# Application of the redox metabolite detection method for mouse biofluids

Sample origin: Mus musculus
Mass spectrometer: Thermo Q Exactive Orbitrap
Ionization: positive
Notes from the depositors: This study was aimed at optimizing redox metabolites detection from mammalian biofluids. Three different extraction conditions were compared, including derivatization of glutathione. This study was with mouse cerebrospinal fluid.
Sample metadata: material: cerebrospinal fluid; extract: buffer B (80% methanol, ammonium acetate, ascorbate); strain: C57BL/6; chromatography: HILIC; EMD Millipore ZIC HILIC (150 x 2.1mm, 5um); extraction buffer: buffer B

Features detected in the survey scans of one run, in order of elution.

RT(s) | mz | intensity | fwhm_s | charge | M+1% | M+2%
884 | 201.148 | 1.3e4 | 17 | - | - | -
886 | 280.162 | 2.3e4 | 112 | - | - | -
886 | 115.075 | 2.3e4 | 139 | - | - | -
886 | 137.025 | 1.9e4 | 32 | - | - | -
886 | 191.128 | 1.7e4 | 47 | - | - | -
886 | 126.091 | 1.7e4 | 39 | - | - | -
886 | 288.195 | 1.7e4 | 65 | - | - | -
886 | 164.107 | 1.5e4 | 24 | - | - | -
886 | 164.070 | 1.3e4 | 17 | - | - | -
887 | 526.431 | 2.4e4 | 63 | - | - | -
887 | 136.112 | 2.1e4 | 14 | - | - | -
887 | 424.362 | 2.1e4 | 48 | - | - | -
887 | 183.138 | 2.0e4 | 18 | - | - | -
887 | 374.856 | 2.0e4 | 47 | - | - | -
887 | 184.920 | 1.7e4 | 27 | - | - | -
887 | 144.102 | 1.5e4 | 11 | - | - | -
887 | 448.349 | 1.4e4 | 48 | - | - | -
889 | 139.050 | 5.3e4 | 80 | - | - | -
889 | 176.116 | 3.7e4 | 26 | - | - | -
889 | 476.394 | 2.9e4 | 65 | - | - | -
889 | 333.334 | 2.9e4 | 41 | - | - | -
889 | 240.142 | 2.8e4 | 178 | - | - | -
889 | 127.112 | 2.5e4 | 107 | - | - | -
889 | 141.066 | 2.1e4 | 64 | - | - | -
889 | 326.146 | 2.0e4 | 36 | - | - | -
889 | 400.856 | 1.9e4 | 8 | - | - | -
889 | 488.300 | 1.8e4 | 41 | - | - | -
890 | 107.085 | 1.7e4 | 11 | - | - | -
892 | 207.109 | 3.7e4 | 24 | - | - | -
892 | 98.984 | 3.5e4 | 48 | - | - | -
892 | 220.919 | 3.0e4 | 213 | - | - | -
892 | 317.149 | 2.2e4 | 36 | - | - | -
892 | 173.117 | 1.9e4 | 53 | - | - | -
892 | 138.105 | 1.9e4 | 14 | - | - | -
892 | 167.081 | 1.8e4 | 21 | - | - | -
892 | 250.994 | 1.8e4 | 17 | - | - | -
892 | 99.055 | 1.4e4 | 38 | - | - | -
893 | 130.933 | 3.4e4 | 373 | - | - | -
893 | 465.376 | 2.2e4 | 80 | - | - | -
893 | 550.216 | 2.2e4 | 72 | - | - | -
